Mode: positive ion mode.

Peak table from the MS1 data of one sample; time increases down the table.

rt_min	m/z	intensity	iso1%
0.39	705.188	2.1e3	-
0.40	233.024	8.8e3	-
0.40	115.955	5.6e3	-
0.40	193.928	5.6e3	-
0.40	161.978	5.5e3	18
0.40	133.926	2.5e3	-
0.40	156.981	2.4e3	-
0.40	741.155	2.3e3	31
0.40	803.164	2.2e3	-
0.40	272.065	1.0e4	26
0.40	172.955	8.3e3	-
0.40	221.032	6.1e3	-
0.40	204.888	4.1e3	-
0.40	174.952	3.5e3	-
0.40	179.988	3.4e3	-
0.40	245.917	2.9e3	-
0.41	363.189	9.7e3	-
0.41	223.959	3.8e3	-
0.41	596.179	3.6e3	-
0.41	179.992	3.4e3	-
0.41	88.020	3.4e3	-
0.41	255.006	3.3e3	-
0.41	193.002	3.1e3	-
0.41	247.041	3.0e3	-
0.41	434.117	2.9e3	44
0.41	176.124	2.3e3	-
0.41	108.534	2.1e3	-
0.41	515.151	4.9e3	36
0.41	188.129	3.2e3	-
0.42	160.132	9.9e3	11
0.42	125.068	3.7e3	-
0.42	136.059	4.6e3	-
0.42	229.139	2.9e3	-
0.42	115.959	2.7e3	-
0.43	298.041	7.5e3	17
0.43	266.885	3.7e3	-
0.43	339.067	2.5e3	-
0.43	169.976	2.4e3	-
0.43	185.113	5.1e3	-
0.43	111.009	3.9e3	-
0.43	216.086	2.9e3	-
0.43	147.034	2.2e3	-
0.44	236.995	4.3e3	-
0.44	81.518	2.1e3	-
0.44	272.933	3.8e3	-
0.45	156.040	7.1e3	-
0.46	357.082	2.3e3	-
0.46	302.927	2.2e3	-
0.46	307.908	3.6e3	-
0.47	123.039	6.6e3	-
0.47	272.936	4.3e3	-
0.47	179.991	2.4e3	-
0.48	137.969	2.8e3	-
0.48	229.139	2.5e3	-
0.49	146.027	3.2e3	-
0.49	279.910	3.0e3	-
0.49	255.942	8.2e3	-
0.49	261.898	2.9e3	-
0.51	111.008	4.2e3	-
0.51	236.999	3.9e3	-
0.51	144.998	3.2e3	-
0.51	167.547	2.8e3	-
0.51	146.974	2.8e3	-
0.52	257.975	5.6e3	-
0.52	182.985	4.8e3	-
0.52	101.948	2.9e3	-
0.52	258.130	2.1e3	-
0.52	100.112	1.1e4	-
0.52	368.849	6.1e3	-
0.52	132.902	3.6e3	-
0.52	216.950	3.0e3	-
0.52	297.921	2.9e3	-
0.53	158.960	7.5e3	-
0.53	185.022	6.1e3	-
0.53	290.946	5.5e3	-
0.53	218.977	5.4e3	-
0.53	112.005	4.5e3	-
0.53	129.978	3.7e3	-
0.53	202.013	3.7e3	-
0.53	239.966	3.2e3	-
0.53	325.919	3.1e3	-
0.53	173.928	3.1e3	-
0.53	186.114	2.4e3	-
0.53	515.646	2.4e3	-
0.53	171.991	2.2e3	-
0.54	361.177	2.1e3	-
0.54	96.960	3.6e3	-
0.54	174.147	3.0e3	-
0.54	324.057	2.0e3	-
0.55	154.990	7.9e3	-
0.55	596.171	4.9e3	47
0.55	241.973	3.1e3	-
0.55	226.958	9.1e3	-
0.55	167.510	7.7e3	-
0.55	136.025	7.3e3	-
0.55	191.981	7.0e3	-
0.55	201.005	6.8e3	-
0.55	234.028	6.4e3	-
0.55	320.977	5.5e3	-
0.55	393.000	4.0e3	-
0.55	154.035	3.8e3	-
0.55	180.542	3.7e3	-
0.55	316.986	3.5e3	-
0.55	226.102	3.3e3	-
0.55	149.499	3.1e3	-
0.55	333.479	2.6e3	-
0.55	196.972	2.4e3	-
0.55	309.048	2.3e3	-
0.55	482.914	2.3e3	-
0.55	520.979	2.2e3	-
0.55	211.035	2.1e3	-
0.56	158.504	8.6e3	-
0.56	240.997	6.5e3	-
0.56	193.000	6.2e3	-
0.56	137.989	4.1e3	-
0.56	252.988	4.0e3	-
0.56	362.005	3.9e3	-
0.56	119.018	3.5e3	-
0.56	146.996	3.0e3	-
0.56	267.979	3.0e3	-
0.56	178.988	2.2e3	-
0.56	374.200	2.2e3	-
0.56	332.999	2.1e3	-
0.56	299.969	2.0e3	-
0.56	94.514	2.0e3	-
0.56	145.048	8.3e3	-
0.56	204.380	5.1e3	-
0.56	144.102	2.7e3	-
0.56	302.003	2.2e3	-
0.56	310.906	2.2e3	-
0.57	276.953	3.1e3	-
0.57	136.490	2.2e3	-
0.57	317.979	3.7e3	-
0.58	261.057	5.0e3	-
0.59	216.086	2.9e3	-
0.59	182.983	4.1e3	-
0.60	218.977	3.9e3	-
0.60	295.065	6.0e3	-
0.60	205.021	5.7e3	-
0.60	443.187	4.5e3	23
0.60	241.070	2.1e3	-
0.61	117.517	3.2e3	-
0.61	108.513	2.4e3	-
0.61	350.953	2.3e3	-
0.61	237.989	1.0e4	-
0.61	130.016	3.5e3	-
0.62	202.015	3.7e3	-
0.62	255.943	8.3e3	-
0.63	274.961	2.9e3	-
0.63	231.907	5.2e3	-
0.63	131.930	2.5e3	-
0.63	172.955	2.5e3	-
0.64	218.974	4.4e3	-
0.64	229.152	3.9e3	-
0.64	112.977	5.4e3	-
0.65	182.985	4.3e3	-
0.65	208.943	4.2e3	-
0.65	129.979	3.8e3	-
0.65	261.898	3.4e3	22
0.65	339.066	2.6e3	-
0.65	302.929	2.5e3	-
0.66	257.975	5.9e3	-
0.66	216.086	3.0e3	-
0.66	263.928	2.3e3	-
0.66	167.549	3.3e3	-
0.67	405.209	4.6e3	22
0.67	282.119	3.7e3	-
0.67	274.965	2.9e3	-
0.68	176.553	4.9e3	-
0.68	98.961	2.0e3	-
0.69	158.153	8.3e3	-
0.69	236.995	7.7e3	-
0.69	130.049	6.5e3	-
0.69	290.133	3.9e3	-
0.69	348.070	2.0e3	-
0.70	232.010	2.7e3	-
0.70	279.092	5.9e3	-
0.70	227.035	2.3e3	-
0.70	273.038	2.2e3	-
0.71	266.878	2.4e3	-
0.71	195.963	6.0e3	-
0.71	255.006	3.7e3	-
0.73	272.933	5.1e3	-
0.73	279.910	3.5e3	-
0.73	137.969	3.4e3	-
0.73	230.889	3.0e3	-
0.73	249.918	2.6e3	-
0.74	248.149	9.5e3	-
0.74	257.975	6.2e3	-
0.74	307.905	3.4e3	-
0.75	231.904	5.0e3	-
0.75	146.975	3.1e3	-
0.75	185.563	2.8e3	-
0.76	266.882	2.6e3	-
0.76	171.992	2.5e3	-
0.76	165.046	6.7e3	-
0.76	204.048	2.1e3	-
0.77	271.916	2.7e3	-
0.78	309.939	2.2e3	-
0.78	178.995	2.0e3	-
0.79	289.927	4.3e3	-
0.79	239.966	3.9e3	-
0.79	236.999	3.8e3	-
0.79	174.054	2.2e3	-
0.79	255.942	8.3e3	-
0.79	231.907	5.6e3	-
0.80	257.975	6.7e3	-
0.80	185.114	5.9e3	-
0.80	220.166	3.5e3	-
0.80	216.086	3.0e3	-
0.81	152.056	2.4e3	-
0.81	229.139	2.3e3	-
0.81	309.933	2.0e3	-
0.81	206.047	5.4e3	-
0.81	173.000	2.2e3	-
0.82	146.978	3.3e3	-
0.82	136.928	2.8e3	-
0.82	317.049	2.1e3	-
0.82	156.961	2.0e3	-
0.83	111.010	5.0e3	-
0.83	195.960	5.0e3	-
0.83	218.977	4.9e3	-
0.83	282.910	2.1e3	-
0.84	171.534	6.2e3	-
0.84	162.527	4.5e3	-
0.84	313.052	3.4e3	28
0.84	346.017	3.1e3	-
0.84	210.016	2.1e3	-
0.84	412.978	2.0e3	-
0.85	113.034	6.9e3	-
0.85	255.006	3.7e3	-
0.85	156.966	2.2e3	-
0.86	347.038	2.5e3	-
0.86	258.133	2.3e3	-
0.86	241.979	3.3e3	-
0.87	283.020	3.5e3	-
0.87	220.023	6.5e3	-
0.87	91.053	5.5e3	-
0.87	349.982	2.3e3	-
0.88	266.033	8.1e3	-
0.88	317.996	2.3e3	-
0.88	349.989	2.2e3	29
0.89	302.923	2.0e3	-
0.89	230.889	3.0e3	-
0.89	266.878	2.7e3	-
0.90	279.910	3.5e3	-
0.90	274.961	3.1e3	-
0.90	291.962	2.3e3	-
0.90	236.999	3.7e3	-
0.90	301.074	3.1e3	27
0.90	137.043	2.0e3	-
0.91	360.021	2.9e3	-
0.91	256.954	2.1e3	-
0.92	241.976	3.5e3	-
0.92	322.074	3.1e3	-
0.92	344.056	2.9e3	22
0.92	240.968	2.3e3	-
0.92	173.029	4.2e3	-
0.93	180.516	2.6e3	-
0.93	205.996	2.5e3	-
0.93	258.133	2.5e3	-
0.93	132.101	4.0e3	-
0.93	86.096	3.6e3	-
0.93	271.916	2.3e3	-
0.94	218.974	3.8e3	-
0.94	248.149	4.7e3	-
0.95	156.964	2.1e3	-
0.95	185.023	5.4e3	-
0.96	219.899	2.1e3	-
0.96	112.006	5.1e3	-
0.96	216.086	3.1e3	-
0.96	302.929	2.3e3	-
0.97	187.055	5.4e3	-
0.97	274.961	3.1e3	-
0.97	317.056	2.0e3	-
0.98	158.961	8.4e3	-
0.98	220.166	3.4e3	19
0.98	174.050	2.4e3	-
0.98	185.114	6.2e3	-
0.98	272.933	5.1e3	-
0.98	145.001	4.0e3	-
0.99	282.907	2.6e3	-
0.99	191.940	2.4e3	-
0.99	257.975	7.1e3	-
0.99	176.035	2.7e3	-
1.01	216.053	1.0e4	-
1.01	132.101	9.2e3	10
1.02	151.034	1.1e4	-
1.02	231.907	1.1e4	-
1.02	368.845	7.8e3	-
1.02	220.879	6.1e3	-
1.02	86.096	5.6e3	-
1.02	192.939	4.8e3	-
1.03	182.984	4.3e3	-
1.03	129.979	4.2e3	-
1.03	145.000	3.6e3	-
1.03	266.878	2.6e3	-
1.03	282.903	2.2e3	-
1.03	300.005	2.2e3	-
1.03	256.954	2.0e3	-
1.05	255.006	3.6e3	-
1.05	345.030	8.0e3	29
1.05	613.156	5.3e3	25
1.05	484.114	5.0e3	18
1.05	327.058	3.6e3	-
1.05	339.072	3.2e3	-
1.05	318.068	3.0e3	38
1.05	249.918	2.4e3	-
1.05	298.571	2.1e3	-
1.06	337.042	3.1e3	39
1.06	355.067	2.0e3	-
1.07	130.015	4.0e3	-
1.07	145.004	3.9e3	-
1.07	282.907	2.4e3	31
1.07	255.942	8.7e3	-
1.08	241.976	3.2e3	-
1.08	229.139	2.5e3	-
1.09	316.049	6.4e3	-
1.09	144.999	3.5e3	-
1.10	257.979	7.3e3	-
1.10	266.882	2.4e3	-
1.11	279.910	4.0e3	-
1.11	231.904	5.3e3	-
1.12	129.978	4.1e3	-
1.12	167.551	2.9e3	-
1.12	147.989	2.6e3	-
1.13	216.083	3.1e3	-
1.13	356.056	2.0e3	-
1.13	256.954	2.3e3	-
1.14	255.942	9.1e3	-
1.14	317.051	2.5e3	-
1.14	291.962	2.2e3	-
1.15	274.965	4.0e3	-
1.15	220.166	4.0e3	-
1.15	309.939	2.3e3	-
1.16	272.933	5.6e3	-
1.16	216.086	3.1e3	-
1.16	178.999	2.2e3	-
1.17	238.068	2.0e3	-
1.17	229.139	2.3e3	-
1.18	218.974	4.6e3	-
1.18	309.933	2.0e3	-
1.18	230.889	2.8e3	-
1.18	302.926	2.5e3	-
1.19	145.003	3.7e3	-
1.19	178.995	2.1e3	-
1.19	256.954	2.0e3	-
1.19	231.907	6.1e3	-
1.19	261.898	3.5e3	-
1.20	167.548	3.5e3	-
1.20	146.976	3.7e3	-
1.20	104.009	2.4e3	-
1.21	307.907	3.7e3	-
1.21	271.916	2.9e3	-
1.22	126.990	4.6e3	-
1.23	218.974	4.4e3	-
1.23	289.927	3.8e3	-
1.23	249.918	2.4e3	-
1.23	259.987	2.2e3	-
1.23	202.013	4.1e3	-
1.23	266.878	2.9e3	-
1.24	279.910	3.4e3	-
1.24	272.936	5.4e3	-
1.24	309.939	2.0e3	-
1.25	220.169	4.1e3	-
1.26	308.954	2.7e3	-
1.26	263.928	2.4e3	-
1.26	130.015	3.7e3	-
1.27	257.975	7.6e3	-
1.27	216.086	2.9e3	-
1.27	230.886	2.6e3	-
1.27	256.954	2.4e3	-
1.27	218.971	4.3e3	-
1.27	255.006	3.6e3	-
1.28	290.084	1.0e4	-
1.28	282.903	2.3e3	-
1.29	216.083	2.8e3	-
1.29	129.978	4.2e3	-
1.30	218.974	4.5e3	-
1.30	200.993	2.1e3	-
1.31	279.910	3.5e3	-
1.31	144.999	3.7e3	-
1.32	174.052	2.6e3	-
1.33	241.979	3.7e3	-
1.33	271.913	2.4e3	-
1.34	257.975	7.2e3	-
1.34	231.904	5.5e3	-
1.34	255.010	3.6e3	-
1.35	145.002	3.6e3	-
1.35	131.930	2.1e3	-
1.35	274.965	3.8e3	-
1.35	307.905	3.6e3	-
1.36	263.928	2.5e3	-
1.36	291.962	2.5e3	-
1.36	220.023	7.1e3	-
1.36	130.016	3.8e3	-
1.37	174.054	2.4e3	-
1.37	309.940	2.1e3	-
1.37	219.896	2.1e3	-
1.38	231.907	5.3e3	-
